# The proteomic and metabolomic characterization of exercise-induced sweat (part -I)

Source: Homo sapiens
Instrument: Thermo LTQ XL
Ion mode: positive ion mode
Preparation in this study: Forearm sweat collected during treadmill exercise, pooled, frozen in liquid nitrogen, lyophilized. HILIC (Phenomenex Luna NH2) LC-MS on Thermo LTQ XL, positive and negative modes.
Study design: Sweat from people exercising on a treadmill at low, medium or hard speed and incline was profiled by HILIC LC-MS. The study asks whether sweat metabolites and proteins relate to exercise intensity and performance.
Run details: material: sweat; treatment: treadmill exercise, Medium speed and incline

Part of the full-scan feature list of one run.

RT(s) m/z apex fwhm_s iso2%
287 115.086 4.3e5 19 -
288 65.012 2.6e5 10 -
288 136.982 1.7e5 5 -
289 64.020 4.6e5 6 -
289 64.022 1.8e5 3 -
289 64.010 2.3e5 1 -
289 186.875 1.8e5 2 -
291 64.010 2.4e5 2 -
291 62.060 6.2e5 4 -
293 124.100 1.6e5 9 -
297 74.060 1.6e5 6 -
298 81.988 2.2e5 25 -
300 186.874 1.5e5 4 -
303 124.100 1.7e5 10 -
306 87.092 1.8e5 4 -
306 90.091 1.5e5 4 -
308 164.029 1.5e5 3 -
309 195.122 1.4e5 2 -
311 186.880 1.7e5 3 -
311 124.100 1.6e5 6 -
312 120.065 5.7e5 14 -
315 125.076 2.6e5 10 -
317 186.880 1.4e5 3 -
321 186.866 1.5e5 2 -
326 162.112 3.0e5 6 -
326 186.871 1.5e5 1 -
326 90.055 6.5e6 4 -
327 409.150 2.1e5 5 -
327 94.062 1.2e6 4 -
327 427.160 2.8e5 5 -
327 91.058 2.0e5 4 -
332 62.060 1.5e5 4 -
332 72.080 1.4e5 7 -
332 113.107 1.5e5 10 -
337 62.060 1.5e5 6 -
339 86.096 1.5e5 6 -
342 186.876 1.5e5 1 -
343 150.013 2.0e5 3 -
345 132.076 6.3e5 3 -
346 81.988 1.6e5 7 -
346 110.057 1.7e5 3 -
346 106.050 2.4e6 4 -
346 133.060 1.0e6 4 -
348 177.024 2.0e5 4 -
348 147.076 2.9e5 2 -
349 115.086 1.5e5 2 -
351 247.140 2.3e5 4 -
354 65.019 1.5e5 3 -
355 79.043 1.6e5 4 -
355 81.988 2.1e5 5 -
355 76.039 1.6e6 3 -
359 86.096 1.6e5 1 -
360 115.086 1.8e5 11 -
360 72.081 1.9e5 31 -
361 186.890 1.4e5 2 -
363 267.109 3.0e5 2 -
363 186.872 1.7e5 1 -
364 186.892 1.6e5 2 -
365 75.100 1.4e5 4 -
365 186.877 1.7e5 3 -
365 186.867 1.7e5 2 -
365 124.087 1.6e5 9 -
367 86.096 1.5e5 5 -
368 186.864 1.4e5 1 -
370 186.865 1.6e5 1 -
373 87.091 2.3e5 25 -
374 139.119 2.0e5 10 -
375 75.100 1.9e5 5 -
376 83.060 1.5e5 1 -
378 286.149 2.1e5 2 -
378 159.076 2.4e6 2 -
378 176.103 1.6e7 2 -
378 198.085 5.1e5 3 -
378 351.197 2.8e5 2 -
378 186.872 1.8e5 1 -
382 186.891 1.6e5 2 -
382 139.119 1.8e5 2 -
383 186.869 1.9e5 2 -
384 72.080 2.0e5 10 -
384 186.885 1.6e5 2 -
385 168.076 3.2e5 2 -
386 130.050 1.7e5 2 -
386 148.060 3.1e6 2 -
386 186.877 1.5e5 3 -
386 154.074 3.4e6 2 -
386 136.063 2.0e5 2 -
387 75.100 1.6e5 11 -
387 149.064 1.4e5 1 -
388 73.076 1.5e5 4 -
390 156.077 9.0e6 4 -
390 110.071 2.9e5 4 -
390 165.088 3.1e6 6 -
391 186.867 1.5e5 1 -
392 139.119 2.0e5 19 -
392 164.084 1.5e5 3 -
394 186.869 1.7e5 1 -
395 134.044 1.1e6 1 -
395 139.055 5.9e5 1 -
395 76.039 1.4e5 7 -
396 186.875 1.5e5 1 -
397 72.080 2.0e5 22 -
398 186.871 1.6e5 1 -
398 133.060 1.7e5 1 -
398 163.071 1.7e5 1 -
399 124.086 1.7e5 3 -
401 186.874 2.0e5 3 -
401 73.076 1.4e5 2 -
403 86.096 2.3e5 57 -
405 73.076 1.4e5 3 -
407 186.878 1.6e5 2 -
408 75.100 1.9e5 20 -
408 205.081 2.8e5 2 -
410 186.875 2.1e5 1 -
410 235.092 2.6e5 2 -
415 139.118 1.4e5 1 -
421 105.042 3.9e5 21 -
424 260.070 2.0e5 2 -
427 139.119 1.5e5 6 -
427 124.086 1.5e5 2 -
429 212.150 1.5e5 3 -
429 75.100 1.9e5 4 -
430 72.080 1.9e5 18 -
432 175.119 1.2e7 3 -
432 359.238 4.2e5 2 -
432 185.127 6.6e6 3 -
432 349.230 3.4e5 2 -
433 249.045 9.6e5 4 -
433 184.122 2.3e5 3 -
435 79.989 7.5e5 90 -
437 75.099 1.6e5 3 -
439 72.080 1.5e5 8 -
439 139.118 1.4e5 2 -
442 155.127 6.5e6 3 -
442 147.112 4.5e6 3 -
442 137.103 5.1e5 3 -
442 130.086 4.4e5 3 -
442 154.124 1.9e5 2 -
442 84.081 1.8e5 4 -
444 186.875 1.9e5 1 -
444 156.077 1.7e5 3 -
445 139.119 1.7e5 6 -
445 116.070 1.0e6 4 -
445 70.065 2.0e5 6 -
445 133.097 7.6e6 4 -
445 115.086 1.0e6 5 -
446 285.118 2.3e5 3 -
446 134.100 4.3e5 3 -
446 186.859 1.7e5 1 -
450 75.100 1.6e5 8 -
454 86.096 2.0e5 6 -
455 124.087 1.5e5 1 -
455 72.080 1.9e5 10 -
459 139.119 1.8e5 3 -
459 186.881 1.6e5 2 -
463 87.091 1.9e5 12 -
463 124.087 1.4e5 2 -
467 139.119 1.4e5 6 -
469 133.097 1.6e5 1 -
472 90.091 2.8e5 51 -
473 240.181 1.5e5 2 -
473 212.149 1.7e5 3 -
474 72.081 2.1e5 13 -
475 87.091 1.9e5 7 -
477 139.119 1.6e5 1 -
477 75.100 2.0e5 13 -
479 75.099 1.7e5 1 -
479 72.080 2.2e5 21 -
482 75.100 1.8e5 4 -
482 212.149 1.8e5 1 -
484 186.893 1.7e5 1 -
485 87.091 2.4e5 10 -
486 73.076 1.5e5 2 -
488 212.148 1.5e5 4 -
492 186.878 2.4e5 1 -
492 87.091 2.1e5 9 -
493 75.100 2.2e5 9 -
494 153.033 2.0e5 7 -
494 152.036 1.4e5 3 -
495 151.035 1.0e6 13 -
496 115.086 2.1e5 4 -
496 240.179 1.9e5 2 -
499 186.877 1.7e5 1 -
499 72.081 1.8e5 1 -
502 86.096 1.6e5 2 -
503 75.100 1.8e5 9 -
503 72.080 1.7e5 7 -
505 86.096 1.5e5 2 -
505 186.876 2.1e5 1 -
507 212.148 1.5e5 1 -
508 86.096 1.9e5 2 -
509 106.049 1.4e5 1 -
510 86.096 2.1e5 5 -
510 72.081 1.9e5 6 -
512 90.091 2.6e5 36 -
513 73.076 1.5e5 2 -
514 186.858 1.9e5 2 -
516 115.086 1.8e5 8 -
519 87.092 2.2e5 2 -
519 124.087 1.8e5 1 -
521 86.096 2.3e5 13 -
523 75.100 2.6e5 6 -
523 72.081 1.7e5 3 -
524 186.879 1.8e5 1 -
526 186.870 1.8e5 1 -
526 75.100 1.9e5 4 -
527 186.878 2.3e5 2 -
527 139.119 1.7e5 3 -
527 87.091 1.9e5 10 -
528 72.080 1.9e5 6 -
531 124.087 1.5e5 2 -
533 186.866 1.8e5 1 -
534 73.076 1.4e5 2 -
535 74.096 3.7e6 283 -
535 87.091 2.0e5 9 -
536 75.099 1.7e5 2 -
537 186.874 2.2e5 2 -
537 212.149 1.7e5 2 -
538 83.060 1.5e5 2 -
542 72.080 1.9e5 5 -
544 87.092 1.8e5 4 -
544 90.091 2.5e5 7 -
545 212.150 1.6e5 2 -
545 130.160 1.5e5 2 -
546 75.100 1.6e5 6 -
546 86.096 2.2e5 8 -
547 72.080 2.1e5 8 -
549 212.149 1.8e5 1 -
550 86.096 2.2e5 9 -
551 212.149 1.7e5 1 -
552 90.091 2.2e5 15 -
553 186.877 2.4e5 1 -
556 87.091 2.3e5 13 -
556 72.081 1.6e5 7 -
557 75.100 1.8e5 11 -
561 72.081 2.2e5 4 -
562 87.092 1.8e5 6 -
562 186.873 1.9e5 2 -
563 86.096 2.2e5 7 -
564 83.060 1.6e5 1 -
564 116.070 3.0e5 16 -
568 87.091 2.1e5 4 -
568 100.112 1.4e6 220 -
568 186.884 2.3e5 4 -
570 72.081 1.6e5 6 -
572 87.091 2.5e5 5 -
573 186.865 2.1e5 3 -
574 75.100 1.8e5 9 -
574 86.096 2.2e5 17 -
578 72.080 2.0e5 2 -
579 139.118 1.4e5 1 -
579 87.091 1.9e5 4 -
582 212.149 1.6e5 2 -
583 186.875 2.4e5 2 -
587 72.081 2.0e5 6 -
587 87.091 2.4e5 9 -
589 86.096 2.1e5 3 -
592 186.872 1.9e5 3 -
593 212.149 2.6e5 2 -
594 116.070 3.7e5 3 -
594 166.086 2.6e5 2 -
595 86.096 2.1e5 4 -
595 90.091 2.1e5 9 -
596 75.100 1.5e5 2 -
597 87.092 2.1e5 5 -
599 73.076 1.6e5 2 -
600 86.096 2.1e5 5 -
600 186.861 2.1e5 1 -
601 75.100 1.5e5 2 -
601 186.882 2.6e5 1 -
602 72.081 1.9e5 2 -
602 87.091 1.5e5 2 -
604 86.096 2.1e5 6 -
606 186.889 1.9e5 3 -
607 73.076 1.7e5 1 -
610 86.096 1.8e5 4 -
610 90.091 1.9e5 8 -
612 87.091 1.8e5 3 -
614 90.091 1.7e5 2 -
615 186.869 1.9e5 3 -
615 86.096 1.7e5 1 -
617 72.081 1.7e5 3 -
618 186.879 2.3e5 1 -
619 87.091 1.8e5 5 -
620 86.096 1.9e5 5 -
621 75.100 1.9e5 2 -
623 70.065 1.4e5 1 -
624 186.870 2.4e5 1 -
624 76.039 1.5e5 3 -
628 86.096 2.3e5 9 -
628 75.100 1.9e5 1 -
629 90.091 1.6e5 2 -
630 87.091 1.7e5 3 -
632 72.080 1.5e5 3 -
635 186.864 2.4e5 2 -
635 171.149 2.0e5 2 -
638 74.060 5.0e5 3 -
638 195.123 4.8e5 4 -
639 62.060 3.8e5 2 -
639 90.091 2.4e5 5 -
639 88.075 5.6e5 16 -
639 61.039 1.0e6 6 -
640 115.086 1.0e6 3 -
640 186.018 5.0e5 2 -
640 70.065 1.5e5 1 -
640 83.060 1.6e5 2 -
642 171.005 1.9e5 4 -
643 72.080 2.8e5 9 -
643 167.012 7.3e6 18 -
643 213.018 4.9e5 11 -
643 90.525 2.7e5 4 -
644 84.959 1.9e5 7 -
644 118.086 1.7e6 19 -
644 139.119 1.3e6 8 -
644 124.100 8.0e5 7 -
644 185.023 1.9e5 6 -
645 255.944 4.9e5 10 -
645 125.986 2.5e6 17 -
645 166.086 2.4e5 6 -
646 102.034 2.5e5 3 -
646 171.991 3.2e5 7 -
646 168.016 4.2e5 13 -
646 171.005 2.2e5 3 -
647 186.880 2.5e5 2 -
647 90.526 1.9e5 2 -
647 94.062 2.7e5 8 -
648 166.086 2.5e5 7 -
648 70.065 2.0e5 1 -
648 84.959 2.0e5 3 -
648 73.076 1.4e5 1 -
649 133.104 2.0e5 2 -
651 72.081 2.3e5 3 -
651 90.526 1.7e5 2 -
652 83.060 1.4e5 1 -
652 171.991 2.5e5 4 -
655 133.105 1.4e5 1 -
656 255.945 1.8e5 3 -
656 94.062 2.3e5 14 -
658 73.076 1.8e5 1 -
659 186.872 2.4e5 1 -
661 72.081 2.4e5 2 -
661 132.102 3.1e6 3 -
661 102.127 4.7e5 2 -
661 166.086 3.0e5 3 -
661 150.058 2.2e5 4 -
665 186.873 2.1e5 2 -
665 83.060 2.2e5 5 -
667 186.869 3.1e5 3 -
670 120.066 2.2e5 3 -
670 171.149 1.5e5 1 -
670 150.058 1.8e5 1 -
671 115.086 2.0e5 4 -
671 166.086 3.0e5 3 -
671 72.081 2.6e5 3 -
673 171.149 2.0e5 1 -
674 72.081 2.1e5 3 -
674 186.879 2.5e5 2 -
675 83.060 1.7e5 2 -
676 195.123 2.8e5 2 -
677 115.086 2.7e5 3 -
679 195.122 2.1e5 1 -
679 166.086 2.5e5 13 -
679 186.877 2.1e5 2 -
679 186.861 2.0e5 1 -
679 186.882 1.9e5 1 -
680 74.060 3.8e5 3 -
680 122.084 1.8e5 2 -
681 70.065 1.8e5 3 -
681 94.062 1.9e5 3 -
683 72.081 2.1e5 1 -
683 120.065 1.5e5 2 -
686 83.060 2.4e5 5 -
686 94.062 2.3e5 3 -
688 115.086 3.2e5 8 -
688 61.039 3.7e5 18 -
688 195.122 2.6e5 5 -
689 74.060 3.4e5 2 -
690 72.081 2.4e5 6 -
692 83.060 2.3e5 10 -
693 186.878 2.4e5 2 -
694 72.081 2.2e5 8 -
695 195.123 2.2e5 5 -
695 120.066 1.6e5 1 -
696 166.086 2.4e5 3 -
698 74.060 2.9e5 6 -
699 106.049 1.4e5 3 -
699 115.086 2.4e5 5 -
699 120.065 1.9e5 2 -
701 60.057 6.0e5 142 -
702 105.042 4.3e5 2 -
703 186.874 3.0e5 1 -
703 83.060 2.4e5 2 -
705 72.081 2.3e5 7 -
705 83.060 1.9e5 3 -
705 115.086 2.0e5 1 -
705 186.888 2.5e5 1 -
708 124.100 5.2e5 9 -
709 186.871 2.7e5 1 -
709 171.149 1.5e5 2 -
711 83.060 2.8e5 3 -
712 72.081 2.1e5 4 -
